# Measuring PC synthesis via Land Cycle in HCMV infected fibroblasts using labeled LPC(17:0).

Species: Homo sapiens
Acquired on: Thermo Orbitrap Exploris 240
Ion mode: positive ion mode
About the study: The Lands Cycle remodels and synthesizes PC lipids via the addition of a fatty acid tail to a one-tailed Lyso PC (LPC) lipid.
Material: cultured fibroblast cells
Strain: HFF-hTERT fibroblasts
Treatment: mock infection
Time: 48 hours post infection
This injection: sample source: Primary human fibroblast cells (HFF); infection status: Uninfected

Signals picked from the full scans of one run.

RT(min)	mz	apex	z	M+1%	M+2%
6.13	719.569	4.5e5	1	38	8
6.13	812.542	2.5e5	1	48	-
6.13	817.498	2.3e5	1	41	-
6.13	769.498	1.3e5	1	46	-
6.13	839.480	1.1e5	-	-	-
6.13	764.543	9.6e4	1	44	-
6.13	818.590	7.7e4	-	-	-
6.13	791.480	5.8e4	-	-	-
6.14	490.316	1.1e5	-	-	-
6.14	741.551	6.0e4	-	-	-
6.14	399.264	5.2e4	-	-	-
6.17	934.639	2.1e5	1	58	23
6.17	1010.661	9.8e4	-	-	-
6.17	986.522	5.4e4	-	-	-
6.17	1032.643	5.2e4	-	-	-
6.17	790.595	5.0e4	-	-	-
6.18	1244.784	1.3e5	1	99	-
6.18	661.528	1.1e5	1	38	-
6.18	691.538	9.7e4	-	-	-
6.18	1293.747	7.9e4	-	-	-
6.18	532.436	7.3e4	-	-	-
6.18	586.438	5.7e4	-	-	-
6.18	393.297	5.1e4	-	-	-
6.18	275.164	5.0e4	-	-	-
6.18	518.420	4.9e4	-	-	-
6.18	227.201	4.6e4	-	-	-
6.20	506.420	2.3e5	1	36	-
6.20	679.598	1.3e5	1	49	-
6.20	862.558	7.4e4	1	74	-
6.20	658.480	5.5e4	-	-	-
6.20	831.574	5.4e4	-	-	-
6.20	868.516	4.8e4	-	-	-
6.21	821.532	5.3e5	1	51	-
6.21	865.495	5.2e5	1	59	13
6.21	385.274	3.0e5	1	28	-
6.21	341.268	2.6e5	-	-	-
6.21	803.522	1.9e5	-	-	-
6.21	775.567	1.8e5	-	-	-
6.21	933.482	9.9e4	1	57	-
6.21	922.652	9.0e4	1	57	-
6.21	549.488	6.4e4	-	-	-
6.21	547.520	6.2e4	-	-	-
6.21	457.271	6.1e4	-	-	-
6.21	463.353	4.8e4	-	-	-
6.21	782.532	4.8e4	-	-	-
6.21	869.510	4.5e4	-	-	-
6.22	750.564	3.2e5	1	39	14
6.22	676.491	2.7e5	1	44	-
6.22	226.253	8.6e4	-	-	-
6.22	815.562	5.8e4	-	-	-
6.22	909.502	4.8e4	-	-	-
6.22	927.466	4.8e4	-	-	-
6.22	859.479	4.7e4	-	-	-
6.24	790.559	2.0e5	1	46	-
6.24	795.514	1.4e5	1	47	-
6.24	831.498	4.6e4	-	-	-
6.25	1040.672	6.1e5	1	55	21
6.25	1181.751	3.5e5	1	69	26
6.25	1062.654	3.4e5	1	60	20
6.25	1203.733	1.8e5	1	69	-
6.25	804.525	8.4e4	-	-	-
6.25	773.532	5.7e4	-	-	-
6.25	888.574	5.4e4	-	-	-
6.26	507.365	4.1e5	1	34	-
6.26	774.564	3.2e5	-	-	-
6.26	721.585	1.2e5	1	51	-
6.26	942.496	7.0e4	-	-	-
6.28	716.229	1.8e5	1	63	39
6.28	814.559	1.2e5	-	-	-
6.28	566.418	9.6e4	-	-	-
6.28	739.535	6.3e4	-	-	-
6.28	783.514	5.9e4	-	-	-
6.28	425.339	5.6e4	-	-	-
6.28	588.400	4.7e4	-	-	-
6.29	717.554	3.3e5	1	49	-
6.29	804.611	2.7e5	1	60	17
6.29	840.574	2.3e5	1	50	-
6.29	800.580	2.2e5	-	-	-
6.29	722.533	1.6e5	-	-	-
6.29	819.514	7.4e4	-	-	-
6.31	845.530	1.7e5	1	59	-
6.31	857.514	1.6e5	1	52	-
6.31	900.558	1.6e5	1	57	-
6.31	869.529	1.4e5	1	68	-
6.31	905.514	1.2e5	1	53	-
6.31	867.512	9.4e4	-	-	-
6.31	835.532	8.7e4	1	47	-
6.31	623.503	8.4e4	1	45	-
6.31	687.543	7.4e4	-	-	-
6.31	879.495	6.5e4	1	47	-
6.31	670.242	6.5e4	-	-	-
6.31	581.454	6.1e4	-	-	-
6.31	1229.774	5.6e4	-	-	-
6.31	471.405	5.0e4	-	-	-
6.31	847.548	4.7e4	-	-	-
6.32	575.503	1.8e5	1	42	-
6.32	852.558	1.2e5	1	66	-
6.32	724.549	6.3e4	-	-	-
6.33	876.558	5.6e5	1	53	-
6.33	881.514	4.9e5	1	46	-
6.33	599.503	4.0e5	1	51	-
6.33	859.532	2.4e5	1	55	-
6.33	864.574	2.2e5	1	45	-
6.33	664.491	2.1e5	1	40	-
6.33	903.495	1.7e5	1	55	-
6.33	746.533	1.4e5	-	-	-
6.33	801.583	1.3e5	-	-	-
6.33	588.510	6.6e4	-	-	-
6.33	342.272	5.7e4	-	-	-
6.33	365.305	4.6e4	-	-	-
6.35	1090.666	3.9e5	1	55	17
6.35	721.645	3.2e5	1	45	-
6.35	1072.656	2.6e5	1	62	-
6.35	1006.665	2.5e5	1	60	-
6.35	1114.646	1.6e5	1	53	-
6.35	1062.632	1.4e5	1	71	-
6.35	1104.618	1.3e5	1	61	-
6.35	1089.670	1.3e5	-	-	-
6.35	1068.685	1.3e5	-	-	-
6.35	1108.629	1.2e5	1	48	-
6.35	1041.703	1.2e5	1	49	-
6.35	544.457	1.2e5	-	-	-
6.35	1131.636	1.0e5	-	-	-
6.35	786.564	9.5e4	-	-	-
6.35	1071.659	8.9e4	-	-	-
6.35	520.509	8.2e4	-	-	-
6.35	1134.674	7.9e4	-	-	-
6.35	252.269	6.6e4	-	-	-
6.35	453.394	5.4e4	-	-	-
6.35	746.569	4.7e4	-	-	-
6.35	602.447	4.6e4	-	-	-
6.36	771.514	4.4e5	1	38	10
6.36	395.350	2.0e5	-	-	-
6.36	766.558	2.0e5	1	43	-
6.36	749.532	1.9e5	1	51	-
6.36	313.274	1.5e5	-	-	-
6.36	373.368	1.4e5	-	-	-
6.36	793.496	1.3e5	1	57	-
6.36	523.340	5.5e4	-	-	-
6.36	731.522	5.3e4	-	-	-
6.37	455.313	1.9e5	1	27	-
6.37	931.530	1.5e5	1	45	-
6.37	816.574	1.2e5	1	55	-
6.37	705.554	1.0e5	1	40	-
6.37	765.512	1.0e5	1	50	-
6.37	535.455	9.2e4	-	-	-
6.37	566.454	8.7e4	-	-	-
6.37	649.519	8.2e4	1	61	-
6.37	788.579	7.5e4	-	-	-
6.37	1042.687	7.5e4	-	-	-
6.37	833.499	4.7e4	-	-	-
6.39	433.331	4.0e5	-	-	-
6.39	926.574	1.9e5	1	50	-
6.39	878.618	1.5e5	-	-	-
6.39	900.601	9.4e4	-	-	-
6.39	680.522	8.3e4	-	-	-
6.39	592.470	7.9e4	-	-	-
6.39	573.492	5.6e4	-	-	-
6.39	953.511	5.1e4	-	-	-
6.40	986.668	8.2e4	-	-	-
6.40	1014.489	5.8e4	-	-	-
6.40	536.504	5.2e4	-	-	-
6.41	885.548	6.6e5	1	50	15
6.41	929.511	4.7e5	1	58	-
6.41	534.452	2.6e5	-	-	-
6.41	734.496	1.3e5	1	41	-
6.41	997.499	1.3e5	1	47	-
6.41	991.482	4.7e4	-	-	-
6.43	421.365	1.4e5	-	-	-
6.43	434.334	9.7e4	-	-	-
6.43	933.525	6.3e4	-	-	-
6.44	775.548	6.6e5	1	39	11
6.44	819.511	4.9e5	1	52	-
6.44	748.548	4.2e5	1	46	-
6.44	757.537	1.9e5	1	51	-
6.44	437.360	1.4e5	-	-	-
6.44	273.091	1.3e5	-	-	-
6.44	399.383	9.6e4	-	-	-
6.44	415.378	7.7e4	-	-	-
6.44	876.667	7.3e4	1	75	-
6.44	397.368	6.9e4	-	-	-
6.44	780.537	6.2e4	-	-	-
6.44	1072.675	5.6e4	-	-	-
6.44	881.481	4.7e4	-	-	-
6.46	608.465	2.8e5	1	37	-
6.46	887.498	1.1e5	1	54	-
6.46	756.477	7.2e4	1	58	-
6.46	776.522	5.9e4	-	-	-
6.46	813.494	5.9e4	-	-	-
6.46	783.534	5.3e4	-	-	-
6.47	568.457	1.5e5	1	30	-
6.47	738.564	1.4e5	1	47	-
6.47	469.220	6.6e4	-	-	-
6.47	551.503	5.2e4	-	-	-
6.48	366.373	6.1e5	1	31	-
6.48	1026.692	4.7e5	1	71	19
6.48	1048.674	3.9e5	1	48	-
6.48	690.507	2.9e5	1	48	-
6.48	928.590	2.2e5	-	-	-
6.48	753.525	1.7e5	1	30	-
